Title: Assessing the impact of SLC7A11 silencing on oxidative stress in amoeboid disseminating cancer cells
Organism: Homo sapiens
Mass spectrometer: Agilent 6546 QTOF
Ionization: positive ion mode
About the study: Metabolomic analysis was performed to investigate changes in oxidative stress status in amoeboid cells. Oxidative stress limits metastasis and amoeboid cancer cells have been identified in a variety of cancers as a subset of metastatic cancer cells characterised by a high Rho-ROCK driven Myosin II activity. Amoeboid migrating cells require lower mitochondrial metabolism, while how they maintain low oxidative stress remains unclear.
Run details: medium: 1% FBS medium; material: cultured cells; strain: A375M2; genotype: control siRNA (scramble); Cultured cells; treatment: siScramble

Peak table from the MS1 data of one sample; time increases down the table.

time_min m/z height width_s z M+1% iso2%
5.89 196.916 1.3e4 139 - - -
5.89 444.800 5.8e3 67 - - -
5.91 352.338 5.4e3 148 - - -
5.93 626.769 7.2e3 46 - - -
5.94 214.927 2.0e4 129 - - -
5.94 218.889 1.1e4 145 - - -
5.94 252.143 7.3e3 82 - - -
5.98 374.903 1.9e4 144 - - -
5.99 230.890 9.4e3 174 - - -
5.99 510.826 5.0e3 45 - - -
6.01 236.909 6.6e3 11 - - -
6.01 943.991 5.2e3 25 - - -
6.03 140.950 1.3e4 148 - - -
6.03 410.817 8.8e3 129 - - -
6.03 200.139 5.8e3 12 - - -
6.06 626.770 7.7e3 50 - - -
6.08 272.215 5.7e3 15 - - -
6.08 648.752 5.6e3 100 - - -
6.11 535.985 7.6e3 74 - - -
6.11 304.886 6.9e3 69 - - -
6.11 590.802 5.0e3 46 - - -
6.14 414.996 6.3e3 13 - - -
6.14 197.923 4.8e3 40 - - -
6.14 304.065 4.6e3 55 - - -
6.16 322.076 5.4e3 44 - - -
6.18 201.086 1.3e4 13 1 14 -
6.18 127.058 6.1e3 12 - - -
6.19 223.068 2.4e4 10 1 12 -
6.19 113.070 1.8e4 13 - - -
6.21 406.943 1.2e4 11 - - -
6.21 352.934 6.1e3 107 - - -
6.23 376.892 1.3e4 166 - - -
6.23 215.015 1.3e4 11 - - -
6.23 280.089 5.0e3 26 - - -
6.24 360.024 4.9e3 34 - - -
6.26 158.968 8.4e3 171 - - -
6.26 236.998 4.9e3 9 - - -
6.28 126.936 1.2e4 115 - - -
6.28 102.943 7.2e3 134 - - -
6.28 233.891 6.4e3 66 - - -
